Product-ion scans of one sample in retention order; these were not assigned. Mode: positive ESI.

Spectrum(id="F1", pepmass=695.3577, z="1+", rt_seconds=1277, ms2={
    184.0420: 28,
    233.2949: 32,
    510.4798: 66,
    551.5570: 32,
    632.5969: 48,
    635.5062: 54,
    637.4994: 49,
    676.6164: 50,
    677.5308: 100,
    686.5687: 75
})

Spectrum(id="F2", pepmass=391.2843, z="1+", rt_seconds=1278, ms2={
    113.0649: 33,
    148.9361: 94,
    166.9939: 20,
    251.0140: 5,
    261.0631: 23,
    279.0703: 100,
    331.2611: 2,
    346.1606: 3,
    373.2469: 10,
    374.3079: 3
})

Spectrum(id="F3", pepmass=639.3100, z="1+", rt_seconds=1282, ms2={
    337.0230: 4,
    393.0860: 6,
    394.0895: 10,
    395.0916: 8,
    525.1777: 4,
    526.1830: 21,
    527.1854: 35,
    582.2454: 36,
    583.2483: 100,
    639.3105: 14
})

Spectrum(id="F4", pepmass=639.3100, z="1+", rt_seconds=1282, ms2={
    526.2444: 3,
    581.4299: 16,
    582.3086: 100,
    583.2126: 68,
    584.0005: 3
})

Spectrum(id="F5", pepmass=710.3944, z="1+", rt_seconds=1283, ms2={
    536.5183: 16,
    636.5355: 30,
    637.4258: 74,
    647.6344: 29,
    648.4865: 21,
    650.5609: 26,
    665.4910: 42,
    691.5804: 20,
    692.5852: 100,
    693.4266: 42
})

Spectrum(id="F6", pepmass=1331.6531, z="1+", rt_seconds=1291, ms2={
    494.1285: 8,
    618.2446: 15,
    695.3207: 16,
    807.3207: 8,
    982.4219: 21,
    1013.2842: 42,
    1132.5782: 12,
    1271.9767: 13,
    1276.6649: 27,
    1294.9902: 100
})

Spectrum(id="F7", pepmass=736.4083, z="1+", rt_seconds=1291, ms2={
    183.9924: 24,
    185.0114: 5,
    551.5565: 10,
    637.3840: 12,
    638.5472: 3,
    679.1462: 3,
    691.5862: 2,
    719.0358: 100
})

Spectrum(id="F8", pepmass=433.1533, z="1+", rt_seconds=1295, ms2={
    215.0370: 8,
    222.9698: 5,
    244.9668: 6,
    271.1705: 11,
    279.0675: 25,
    320.9604: 29,
    322.8737: 7,
    335.1411: 100,
    377.0593: 76,
    415.1942: 3
})

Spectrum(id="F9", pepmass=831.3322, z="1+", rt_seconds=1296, ms2={
    116.9681: 41,
    142.0739: 4,
    184.0730: 60,
    185.0769: 5,
    195.0357: 100,
    268.7388: 4,
    470.0956: 4,
    642.3051: 4,
    753.9401: 4,
    821.2704: 4
})

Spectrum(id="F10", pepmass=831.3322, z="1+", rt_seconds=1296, ms2={
    184.0563: 3,
    194.9829: 100,
    645.5842: 10,
    646.6619: 15,
    659.3640: 3,
    689.7969: 3,
    744.6337: 2,
    785.5999: 4,
    812.7212: 8,
    813.6746: 9
})

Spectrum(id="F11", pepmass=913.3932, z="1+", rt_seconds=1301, ms2={
    653.5714: 55,
    659.3875: 43,
    707.5988: 29,
    728.6613: 65,
    780.6514: 27,
    825.6689: 35,
    826.5741: 56,
    868.4934: 50,
    895.2151: 42,
    895.8607: 100
})

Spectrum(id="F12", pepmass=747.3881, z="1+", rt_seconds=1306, ms2={
    184.0733: 100,
    185.0781: 12,
    188.0420: 6,
    218.9521: 7,
    231.7927: 7,
    452.2061: 7,
    463.2172: 28,
    465.2336: 12,
    515.3239: 6,
    525.1589: 9
})

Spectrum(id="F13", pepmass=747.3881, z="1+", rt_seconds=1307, ms2={
    184.0796: 25,
    606.7416: 69,
    649.5586: 61,
    659.3633: 41,
    662.4010: 32,
    687.5651: 26,
    702.2079: 30,
    718.9500: 18,
    729.4114: 100,
    730.5835: 33
})

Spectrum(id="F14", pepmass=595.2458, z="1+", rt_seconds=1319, ms2={
    488.2351: 44,
    521.3519: 25,
    535.3194: 34,
    537.2726: 24,
    539.1962: 59,
    549.6534: 60,
    550.6010: 34,
    576.7711: 83,
    577.5100: 100,
    578.2740: 36
})

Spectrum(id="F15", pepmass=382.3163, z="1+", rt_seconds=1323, ms2={
    103.0172: 100,
    175.0573: 52,
    220.0532: 4,
    290.1974: 7,
    294.2764: 3,
    337.2877: 22,
    346.3405: 7,
    347.2609: 3,
    364.2765: 36,
    365.3900: 12
})

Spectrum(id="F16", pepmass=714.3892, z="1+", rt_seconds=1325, ms2={
    181.0258: 4,
    245.0933: 3,
    283.1088: 5,
    283.2632: 5,
    313.1197: 11,
    339.1712: 2,
    369.1826: 54,
    557.2055: 31,
    613.2682: 100,
    669.3308: 99
})

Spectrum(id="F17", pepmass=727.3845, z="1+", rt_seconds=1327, ms2={
    169.2042: 7,
    184.0727: 16,
    257.7323: 6,
    369.1813: 31,
    557.2032: 13,
    613.2671: 69,
    629.4045: 6,
    633.0420: 8,
    668.1332: 8,
    669.3306: 100
})

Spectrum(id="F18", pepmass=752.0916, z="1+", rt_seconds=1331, ms2={
    171.0713: 9,
    364.3071: 3,
    392.2328: 7,
    608.6266: 4,
    653.3656: 13,
    654.5522: 4,
    716.2644: 3,
    733.6364: 10,
    734.9884: 100,
    735.6698: 4
})

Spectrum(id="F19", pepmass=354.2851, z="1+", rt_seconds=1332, ms2={
    103.0945: 100,
    116.0935: 6,
    175.0830: 64,
    266.9910: 5,
    309.2483: 5,
    336.2964: 13,
    337.2466: 43
})

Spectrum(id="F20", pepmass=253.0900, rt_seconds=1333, ms2={
    137.1557: 7,
    165.1053: 6,
    169.0254: 10,
    193.0920: 11,
    195.0667: 36,
    197.2274: 8,
    207.1279: 14,
    211.0488: 61,
    217.1245: 27,
    235.1139: 100
})

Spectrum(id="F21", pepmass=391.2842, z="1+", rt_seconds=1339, ms2={
    113.0737: 33,
    148.9696: 93,
    167.0454: 22,
    195.1603: 4,
    251.1466: 8,
    261.0216: 22,
    279.1185: 100,
    373.2960: 10,
    374.1448: 4
})

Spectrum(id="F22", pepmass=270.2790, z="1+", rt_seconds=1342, ms2={
    158.0412: 48,
    213.0315: 6,
    225.1409: 10,
    234.2669: 14,
    235.2230: 12,
    236.1661: 6,
    241.0659: 6,
    252.2284: 100,
    253.2304: 90,
    270.2779: 41
})

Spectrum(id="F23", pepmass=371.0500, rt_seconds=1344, ms2={
    106.0864: 3,
    116.9680: 15,
    159.0149: 2,
    192.8973: 3,
    195.0358: 100,
    268.9496: 8,
    310.9966: 10,
    329.0073: 12,
    353.0435: 4,
    371.0543: 6
})

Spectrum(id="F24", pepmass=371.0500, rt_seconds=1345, ms2={
    129.1029: 16,
    147.0036: 12,
    194.9734: 21,
    241.1249: 15,
    259.1023: 52,
    295.0135: 13,
    311.0986: 9,
    328.9846: 95,
    353.1246: 25,
    355.0357: 100
})

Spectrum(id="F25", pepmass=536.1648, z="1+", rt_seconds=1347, ms2={
    149.0448: 57,
    167.0553: 11,
    221.0840: 11,
    223.0634: 12,
    281.0511: 76,
    299.0617: 100,
    341.0179: 12,
    344.9763: 23,
    359.0283: 16,
    415.0364: 47
})

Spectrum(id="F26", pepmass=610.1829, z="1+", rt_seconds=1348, ms2={
    149.0447: 50,
    184.0730: 52,
    221.0840: 57,
    239.0947: 28,
    281.0509: 35,
    285.0094: 98,
    299.0615: 44,
    355.0695: 100,
    400.9841: 28,
    418.9956: 18
})

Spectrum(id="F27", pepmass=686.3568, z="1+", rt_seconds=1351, ms2={
    184.1071: 7,
    340.9925: 7,
    355.0612: 11,
    357.0950: 13,
    429.0943: 32,
    430.0917: 30,
    431.1143: 63,
    546.3978: 100,
    668.4456: 12,
    669.4111: 39
})

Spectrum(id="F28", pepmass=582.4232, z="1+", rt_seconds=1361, ms2={
    100.1121: 5,
    104.1070: 7,
    337.0235: 21,
    338.0273: 14,
    393.0857: 26,
    394.0900: 30,
    469.1188: 6,
    470.1200: 19,
    525.1806: 14,
    526.1826: 100
})

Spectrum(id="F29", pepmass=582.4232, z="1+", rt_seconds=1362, ms2={
    371.1022: 7,
    441.2565: 5,
    519.4480: 16,
    524.3574: 44,
    525.2560: 17,
    526.1729: 100,
    527.2783: 11,
    537.4268: 10,
    552.3694: 5,
    564.4535: 12
})

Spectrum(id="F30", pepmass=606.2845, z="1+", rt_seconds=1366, ms2={
    250.0082: 3,
    265.2229: 8,
    267.2714: 4,
    321.9721: 52,
    324.0181: 4,
    364.2253: 10,
    516.2898: 16,
    546.4346: 9,
    548.4913: 4,
    588.3232: 100
})

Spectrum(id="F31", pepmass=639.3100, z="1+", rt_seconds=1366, ms2={
    184.0732: 9,
    393.0870: 4,
    394.0891: 9,
    395.0918: 9,
    471.1229: 4,
    526.1833: 14,
    527.1857: 39,
    582.2448: 21,
    583.2490: 100,
    639.3110: 16
})

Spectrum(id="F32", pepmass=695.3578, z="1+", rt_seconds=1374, ms2={
    510.4590: 27,
    593.3946: 23,
    594.5491: 22,
    597.5691: 19,
    619.6026: 34,
    632.6760: 20,
    635.1688: 34,
    636.0844: 20,
    650.6154: 22,
    677.6106: 100
})

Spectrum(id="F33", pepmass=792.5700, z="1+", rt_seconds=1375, ms2={
    605.6053: 12,
    606.6321: 16,
    607.5973: 100,
    608.5648: 3,
    651.5903: 9,
    711.5575: 2,
    774.6486: 6,
    775.4818: 3
})

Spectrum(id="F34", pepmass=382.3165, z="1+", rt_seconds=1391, ms2={
    103.0569: 100,
    175.0595: 51,
    319.2422: 4,
    322.1757: 3,
    336.3693: 4,
    337.3127: 32,
    340.2012: 3,
    346.3492: 4,
    364.3793: 29,
    365.3381: 6
})

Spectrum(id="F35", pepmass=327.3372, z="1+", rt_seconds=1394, ms2={
    95.0851: 2,
    98.9843: 100,
    123.1170: 2,
    153.0700: 3,
    174.9922: 20,
    233.0358: 4,
    251.0017: 2,
    251.0465: 2
})

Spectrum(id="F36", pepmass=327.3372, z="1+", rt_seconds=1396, ms2={
    174.9420: 10,
    239.2505: 3,
    250.9310: 100,
    251.8125: 5,
    253.2454: 5,
    267.1924: 4,
    281.2841: 3,
    295.2676: 4,
    309.2517: 20,
    310.3019: 6
})

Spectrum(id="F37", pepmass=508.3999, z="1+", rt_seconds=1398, ms2={
    305.0647: 3,
    307.1197: 21,
    367.3013: 13,
    445.2377: 100,
    448.2726: 3,
    462.4950: 2,
    463.3100: 31,
    490.3727: 5
})

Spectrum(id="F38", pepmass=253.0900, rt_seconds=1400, ms2={
    141.0625: 5,
    165.1618: 5,
    169.0339: 7,
    193.0450: 19,
    195.0316: 53,
    197.0667: 10,
    207.1653: 7,
    210.9942: 79,
    217.1810: 26,
    235.1424: 100
})

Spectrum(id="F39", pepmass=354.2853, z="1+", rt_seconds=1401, ms2={
    103.0724: 100,
    175.0781: 69,
    266.9258: 5,
    309.2092: 6,
    336.3128: 15,
    337.2334: 42
})

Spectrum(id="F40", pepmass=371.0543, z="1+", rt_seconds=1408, ms2={
    128.9950: 9,
    147.0012: 9,
    195.0070: 23,
    241.1290: 12,
    259.1558: 39,
    295.0595: 10,
    311.0468: 11,
    328.9709: 100,
    352.9564: 25,
    355.0537: 73
})

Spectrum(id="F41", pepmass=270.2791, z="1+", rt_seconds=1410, ms2={
    158.1698: 32,
    159.1462: 5,
    206.9305: 6,
    211.0950: 7,
    213.2680: 6,
    225.2182: 8,
    234.2806: 13,
    235.1982: 7,
    252.1994: 100,
    253.2272: 49
})

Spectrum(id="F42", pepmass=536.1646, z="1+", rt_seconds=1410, ms2={
    149.0448: 54,
    167.0552: 13,
    221.0841: 12,
    223.0633: 11,
    281.0511: 81,
    299.0617: 100,
    341.0178: 10,
    344.9761: 22,
    359.0284: 16,
    415.0366: 49
})

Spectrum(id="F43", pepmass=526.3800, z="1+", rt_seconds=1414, ms2={
    183.9780: 12,
    185.0338: 6,
    186.0938: 4,
    463.3677: 5,
    465.2410: 14,
    470.1475: 3,
    481.3362: 7,
    506.4037: 4,
    508.3604: 100,
    509.3821: 8
})

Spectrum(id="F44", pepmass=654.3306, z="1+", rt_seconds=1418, ms2={
    469.4645: 8,
    572.7564: 4,
    591.6029: 11,
    596.5718: 4,
    597.4746: 7,
    598.4164: 29,
    609.4597: 5,
    619.2938: 7,
    636.4496: 17,
    637.3529: 100
})

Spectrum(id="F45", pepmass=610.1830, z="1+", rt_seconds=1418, ms2={
    149.0448: 15,
    221.0841: 26,
    239.0947: 14,
    281.0510: 14,
    285.0096: 28,
    299.0616: 18,
    355.0696: 100,
    400.9843: 10,
    415.0354: 8,
    418.9948: 6
})

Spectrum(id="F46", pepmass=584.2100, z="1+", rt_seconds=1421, ms2={
    223.1474: 4,
    224.9988: 2,
    355.0615: 2,
    357.0160: 4,
    371.0823: 34,
    372.0928: 27,
    373.0919: 100,
    447.2673: 2,
    521.1396: 19,
    538.9049: 3
})

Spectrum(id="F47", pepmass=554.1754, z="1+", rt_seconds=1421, ms2={
    327.2017: 6,
    371.2119: 14,
    449.2157: 5,
    491.4246: 24,
    496.4686: 5,
    508.5306: 7,
    509.4962: 29,
    535.5935: 7,
    536.4310: 19,
    537.4548: 100
})

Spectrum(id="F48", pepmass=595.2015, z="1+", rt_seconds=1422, ms2={
    447.0390: 20,
    454.2638: 21,
    488.0718: 27,
    519.3139: 33,
    535.3607: 52,
    537.2414: 40,
    549.8427: 23,
    550.4735: 39,
    577.3258: 100,
    578.3038: 30
})

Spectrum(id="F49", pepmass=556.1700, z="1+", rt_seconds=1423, ms2={
    373.2763: 21,
    475.4184: 18,
    492.7527: 12,
    493.4997: 54,
    498.3147: 19,
    510.6233: 12,
    511.4229: 34,
    537.5664: 12,
    538.5113: 100,
    539.4661: 90
})

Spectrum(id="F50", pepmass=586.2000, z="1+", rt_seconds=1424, ms2={
    224.9960: 6,
    357.1142: 5,
    371.0942: 11,
    372.1659: 22,
    373.0936: 99,
    374.0866: 50,
    375.0429: 100,
    523.1454: 33,
    541.1808: 7,
    568.3472: 5
})

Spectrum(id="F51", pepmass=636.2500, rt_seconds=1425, ms2={
    184.0577: 39,
    309.2841: 39,
    353.1877: 42,
    370.9960: 100,
    573.4835: 25,
    578.5692: 27,
    591.5070: 78,
    617.7167: 41,
    618.5204: 82,
    619.4333: 36
})

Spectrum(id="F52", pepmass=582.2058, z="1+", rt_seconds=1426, ms2={
    124.1376: 7,
    139.9647: 7,
    184.8755: 7,
    223.0635: 49,
    251.9400: 7,
    258.9022: 8,
    281.0497: 11,
    285.0105: 17,
    355.0694: 100,
    371.1010: 12
})

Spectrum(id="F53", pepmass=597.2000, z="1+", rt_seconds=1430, ms2={
    219.2124: 57,
    367.4271: 100,
    533.4038: 48,
    534.5665: 74,
    541.3508: 64,
    551.6072: 31,
    561.4040: 37,
    578.6912: 35,
    579.4540: 86,
    580.2480: 36
})

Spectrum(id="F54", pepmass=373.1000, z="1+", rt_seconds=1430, ms2={
    197.0405: 5,
    266.9988: 4,
    268.9957: 13,
    270.9759: 5,
    283.2631: 17,
    285.0095: 27,
    286.0098: 15,
    287.0065: 100,
    301.0592: 4,
    357.0677: 76
})

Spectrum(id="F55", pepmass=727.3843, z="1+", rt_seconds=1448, ms2={
    542.3192: 5,
    607.5667: 5,
    629.6753: 21,
    646.3710: 6,
    651.3231: 5,
    667.3842: 5,
    669.5559: 100,
    682.4520: 5,
    709.5068: 21,
    710.4442: 6
})

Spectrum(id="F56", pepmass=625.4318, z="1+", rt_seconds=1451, ms2={
    219.0811: 83,
    339.3113: 26,
    440.4345: 52,
    562.5209: 33,
    565.4485: 33,
    567.4547: 25,
    580.6126: 36,
    606.8599: 20,
    607.4783: 100,
    608.4091: 69
})

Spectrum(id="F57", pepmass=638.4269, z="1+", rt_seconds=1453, ms2={
    100.1121: 40,
    101.1154: 6,
    195.0364: 8,
    301.2116: 6,
    394.0896: 7,
    395.0879: 6,
    526.1845: 14,
    527.1856: 33,
    582.2442: 20,
    583.2474: 100
})

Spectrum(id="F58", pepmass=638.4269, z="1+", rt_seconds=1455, ms2={
    383.2822: 6,
    576.5131: 11,
    581.4198: 12,
    582.3577: 26,
    583.2889: 100,
    584.3181: 10,
    593.4751: 11,
    594.4496: 21,
    621.4570: 33,
    622.4783: 8
})

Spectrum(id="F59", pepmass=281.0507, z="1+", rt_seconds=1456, ms2={
    123.0663: 5,
    165.0939: 5,
    206.9713: 8,
    221.0656: 20,
    223.0880: 7,
    235.2054: 11,
    239.1844: 6,
    245.1852: 13,
    263.1613: 100,
    264.1102: 8
})

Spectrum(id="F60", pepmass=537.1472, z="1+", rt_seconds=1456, ms2={
    104.1070: 34,
    149.0449: 17,
    184.0732: 100,
    281.0512: 12,
    283.0485: 15,
    299.0616: 18,
    300.0616: 8,
    301.0589: 18,
    346.9738: 6,
    417.0354: 15
})

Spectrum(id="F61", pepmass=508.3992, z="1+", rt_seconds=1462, ms2={
    289.0064: 2,
    307.1362: 35,
    367.2669: 3,
    443.9042: 2,
    445.2889: 100,
    463.2831: 38,
    490.3564: 7
})

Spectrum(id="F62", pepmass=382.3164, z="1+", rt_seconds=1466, ms2={
    103.0609: 100,
    174.9881: 55,
    301.2431: 5,
    322.1725: 7,
    323.3170: 5,
    337.2857: 32,
    341.2212: 6,
    347.2965: 6,
    364.2555: 43,
    365.2719: 14
})

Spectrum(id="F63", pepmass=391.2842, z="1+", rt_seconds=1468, ms2={
    113.1158: 33,
    148.9761: 91,
    166.9514: 20,
    261.0020: 28,
    279.1371: 100,
    279.9633: 3,
    328.2883: 3,
    346.0169: 4,
    373.2537: 11,
    374.1833: 3
})

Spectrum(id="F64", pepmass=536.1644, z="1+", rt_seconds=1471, ms2={
    149.0448: 55,
    167.0551: 11,
    221.0840: 13,
    223.0633: 11,
    281.0511: 76,
    299.0617: 100,
    341.0182: 11,
    344.9760: 21,
    359.0283: 16,
    415.0365: 46
})

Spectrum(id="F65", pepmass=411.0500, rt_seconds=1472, ms2={
    217.0178: 100,
    312.3640: 5,
    327.0791: 9
})

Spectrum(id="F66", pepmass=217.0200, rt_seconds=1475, ms2={
    111.0648: 10,
    154.9924: 62,
    157.0401: 99,
    158.0390: 7,
    161.1613: 9,
    173.0581: 70,
    175.1295: 25,
    175.9149: 100,
    199.0885: 95,
    200.0501: 15
})

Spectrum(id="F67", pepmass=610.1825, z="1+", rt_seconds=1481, ms2={
    149.0449: 42,
    221.0843: 57,
    239.0948: 28,
    266.9991: 14,
    281.0515: 32,
    285.0098: 100,
    299.0620: 44,
    344.9770: 15,
    355.0700: 88,
    400.9850: 26
})

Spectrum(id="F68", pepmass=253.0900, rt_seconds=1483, ms2={
    123.1293: 8,
    169.1287: 8,
    193.0335: 13,
    195.0008: 33,
    197.2138: 9,
    207.2609: 10,
    210.2452: 5,
    211.0216: 70,
    217.1947: 19,
    235.2469: 100
})

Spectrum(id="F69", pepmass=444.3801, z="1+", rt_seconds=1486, ms2={
    341.2754: 18,
    363.3461: 29,
    365.2469: 14,
    381.2692: 85,
    388.2781: 13,
    399.2046: 100,
    400.2806: 26,
    426.2804: 58,
    427.3649: 47,
    429.1490: 14
})

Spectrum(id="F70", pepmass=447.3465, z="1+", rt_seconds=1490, ms2={
    85.0880: 16,
    99.1189: 11,
    141.0684: 66,
    289.0251: 100,
    307.2090: 28,
    343.1206: 5,
    402.2330: 7,
    429.2791: 27,
    430.2007: 9,
    431.1411: 65
})

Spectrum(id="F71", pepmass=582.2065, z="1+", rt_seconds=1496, ms2={
    223.0599: 5,
    371.0708: 100,
    445.1109: 4,
    447.0152: 5,
    519.2288: 28,
    525.4473: 6,
    526.2234: 24,
    536.3895: 4,
    537.3122: 11,
    564.3783: 9
})

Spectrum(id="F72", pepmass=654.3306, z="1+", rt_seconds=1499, ms2={
    469.3179: 15,
    573.5582: 10,
    578.3385: 6,
    591.5897: 23,
    596.3921: 6,
    598.3184: 8,
    609.4780: 13,
    636.6403: 39,
    637.3474: 100,
    637.9622: 7
})

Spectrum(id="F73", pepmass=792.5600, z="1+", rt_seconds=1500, ms2={
    605.5778: 13,
    606.7063: 19,
    607.6482: 100,
    651.6102: 7,
    729.5471: 2,
    774.6759: 8,
    775.5549: 2
})

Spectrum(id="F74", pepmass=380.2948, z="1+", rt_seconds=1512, ms2={
    212.0256: 5,
    268.1053: 100,
    269.0755: 9,
    321.1914: 14,
    324.1775: 68,
    325.2366: 6,
    335.2664: 14,
    339.1280: 42,
    362.1507: 16,
    363.2222: 10
})

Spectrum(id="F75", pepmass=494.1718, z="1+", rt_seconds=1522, ms2={
    307.2002: 6,
    364.2986: 11,
    431.2889: 47,
    434.2764: 9,
    445.1417: 10,
    448.2592: 14,
    449.3184: 100,
    475.3975: 11,
    476.3861: 55,
    477.3865: 19
})

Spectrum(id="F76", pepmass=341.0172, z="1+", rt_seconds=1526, ms2={
    187.0063: 56,
    281.2216: 81,
    285.2343: 35,
    296.2722: 30,
    299.0696: 71,
    322.2875: 40,
    323.2127: 100,
    324.2361: 31,
    324.9615: 76,
    326.1096: 65
})

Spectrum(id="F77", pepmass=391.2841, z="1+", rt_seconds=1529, ms2={
    113.1012: 39,
    148.9453: 96,
    166.9519: 20,
    261.0186: 22,
    278.1498: 2,
    279.1096: 100,
    335.1337: 4,
    346.1450: 3,
    373.2695: 13,
    374.1178: 2
})

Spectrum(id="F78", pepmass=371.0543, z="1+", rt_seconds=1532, ms2={
    128.9911: 5,
    147.0036: 5,
    194.9786: 21,
    241.1342: 5,
    259.1435: 21,
    295.0066: 10,
    310.8523: 10,
    328.9748: 96,
    353.1040: 23,
    355.0703: 100
})

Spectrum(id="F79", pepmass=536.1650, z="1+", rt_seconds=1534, ms2={
    149.0448: 67,
    167.0553: 16,
    221.0842: 14,
    225.0429: 9,
    281.0511: 69,
    299.0617: 100,
    326.9654: 10,
    344.9761: 35,
    359.0285: 13,
    415.0368: 13
})

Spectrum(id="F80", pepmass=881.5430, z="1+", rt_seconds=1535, ms2={
    219.1739: 36,
    298.1801: 10,
    371.1345: 4,
    427.1969: 100,
    445.2076: 18,
    645.3634: 7,
    663.3738: 32,
    794.4781: 5,
    863.5305: 3,
    881.5421: 98
})

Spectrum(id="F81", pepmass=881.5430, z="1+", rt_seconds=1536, ms2={
    298.1453: 4,
    371.1408: 5,
    427.2057: 100,
    428.2094: 3,
    445.2867: 3,
    645.4056: 15,
    663.4078: 20,
    794.6173: 7,
    825.5863: 4,
    863.6411: 7
})

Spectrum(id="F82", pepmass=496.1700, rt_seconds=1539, ms2={
    104.1294: 4,
    184.0250: 24,
    355.3227: 9,
    425.2534: 8,
    433.3596: 15,
    436.2279: 4,
    451.3005: 36,
    477.3586: 8,
    478.3498: 100,
    479.4152: 17
})

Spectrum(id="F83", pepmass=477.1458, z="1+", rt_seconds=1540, ms2={
    341.2512: 11,
    363.2750: 11,
    403.2809: 13,
    417.0861: 24,
    419.1773: 17,
    431.4366: 13,
    432.3095: 16,
    441.3626: 23,
    459.2202: 100,
    460.2750: 36
})

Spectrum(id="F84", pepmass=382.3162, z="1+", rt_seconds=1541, ms2={
    103.0622: 100,
    175.0559: 54,
    294.3090: 3,
    322.2580: 9,
    337.1963: 31,
    341.2419: 15,
    347.2770: 6,
    364.2555: 40,
    365.3236: 15,
    382.3206: 7
})

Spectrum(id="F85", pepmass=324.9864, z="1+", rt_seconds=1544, ms2={
    137.0450: 12,
    264.2087: 8,
    265.0658: 16,
    267.1590: 13,
    279.1990: 17,
    280.1601: 6,
    283.3043: 10,
    289.2924: 11,
    307.1399: 100,
    308.2220: 10
})

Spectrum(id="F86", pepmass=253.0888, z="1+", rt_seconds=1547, ms2={
    125.1418: 7,
    169.0468: 9,
    179.2108: 7,
    193.0063: 13,
    195.0150: 60,
    197.1572: 11,
    207.2057: 9,
    211.0104: 79,
    217.1725: 32,
    235.1842: 100
})

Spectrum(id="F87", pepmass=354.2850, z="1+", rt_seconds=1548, ms2={
    103.0567: 100,
    175.0667: 68,
    267.0329: 8,
    309.1570: 6,
    336.3165: 13,
    337.2075: 37
})

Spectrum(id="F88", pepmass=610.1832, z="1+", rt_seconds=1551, ms2={
    149.0447: 18,
    221.0840: 30,
    239.0945: 14,
    281.0511: 16,
    285.0094: 34,
    299.0616: 20,
    355.0695: 100,
    400.9845: 12,
    415.0364: 8,
    418.9944: 8
})

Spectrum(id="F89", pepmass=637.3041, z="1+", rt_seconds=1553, ms2={
    147.1168: 3,
    184.0733: 2,
    337.0237: 8,
    353.1875: 9,
    393.0862: 22,
    449.1496: 2,
    469.1171: 5,
    525.1786: 37,
    581.2408: 87,
    637.3033: 100
})

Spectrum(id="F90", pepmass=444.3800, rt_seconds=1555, ms2={
    98.1311: 4,
    100.1119: 16,
    106.1167: 4,
    111.0807: 4,
    186.2261: 4,
    205.8191: 3,
    229.7813: 3,
    311.2944: 100,
    355.6648: 3,
    429.0172: 4
})

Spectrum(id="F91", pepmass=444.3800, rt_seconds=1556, ms2={
    307.3266: 9,
    311.2870: 100,
    339.1652: 11,
    363.2135: 13,
    381.1977: 47,
    384.4340: 8,
    399.2259: 65,
    426.4062: 30,
    427.2882: 32,
    429.1097: 26
})

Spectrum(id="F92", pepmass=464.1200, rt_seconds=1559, ms2={
    95.0863: 30,
    97.0645: 40,
    100.1122: 100,
    109.1012: 44,
    113.0620: 32,
    123.0808: 66,
    123.1153: 32,
    254.0563: 30,
    292.2986: 73,
    310.3112: 41
})

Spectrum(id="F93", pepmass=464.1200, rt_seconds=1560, ms2={
    113.0845: 7,
    123.0940: 5,
    171.1467: 5,
    401.1342: 8,
    404.2400: 7,
    406.4933: 6,
    419.2585: 43,
    445.5250: 22,
    446.3501: 50,
    447.1427: 100
})

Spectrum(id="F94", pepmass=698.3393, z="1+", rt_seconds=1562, ms2={
    184.0739: 3,
    311.2948: 3,
    329.0974: 7,
    385.1646: 3,
    409.0610: 3,
    485.0946: 4,
    541.1562: 35,
    597.2184: 100,
    653.2815: 78
})

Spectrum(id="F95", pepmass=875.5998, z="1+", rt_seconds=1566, ms2={
    576.5505: 6,
    591.2224: 5,
    689.6267: 5,
    690.7479: 33,
    761.6146: 15,
    788.6162: 15,
    812.5396: 5,
    817.6097: 100,
    843.7025: 5,
    857.5781: 19
})

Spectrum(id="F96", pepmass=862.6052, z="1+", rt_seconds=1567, ms2={
    110.0213: 4,
    120.9663: 18,
    163.1121: 6,
    184.0733: 61,
    207.9979: 100,
    219.1744: 9,
    336.1920: 11,
    655.5646: 21,
    677.5457: 28,
    775.5220: 12
})

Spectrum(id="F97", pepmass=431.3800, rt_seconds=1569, ms2={
    98.9842: 100,
    149.0447: 18,
    208.9528: 27,
    210.9498: 13,
    312.2979: 7,
    341.0179: 7,
    343.0156: 39,
    359.0279: 11,
    360.0284: 8,
    361.0258: 59
})

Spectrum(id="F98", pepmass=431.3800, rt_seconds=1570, ms2={
    173.1139: 14,
    227.1125: 14,
    228.2029: 43,
    244.1089: 80,
    318.8993: 23,
    320.9222: 45,
    341.0196: 15,
    342.0002: 16,
    342.9890: 100,
    344.0013: 18
})

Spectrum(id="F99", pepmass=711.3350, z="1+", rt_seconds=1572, ms2={
    325.2267: 9,
    481.4961: 11,
    486.3425: 11,
    613.5602: 20,
    648.4822: 23,
    653.4008: 100,
    666.3870: 9,
    693.3186: 29,
    693.9834: 11,
    694.6711: 15
})

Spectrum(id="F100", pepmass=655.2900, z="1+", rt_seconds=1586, ms2={
    329.0984: 4,
    330.0999: 6,
    331.0928: 8,
    410.0644: 3,
    411.0617: 9,
    542.1593: 14,
    543.1570: 49,
    598.2214: 14,
    599.2214: 100,
    655.2833: 43
})

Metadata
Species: Mus musculus
Instrument: LTQ Orbitrap Velos
Method: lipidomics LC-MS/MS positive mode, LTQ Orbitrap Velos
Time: 1 days
Material: lung
Study: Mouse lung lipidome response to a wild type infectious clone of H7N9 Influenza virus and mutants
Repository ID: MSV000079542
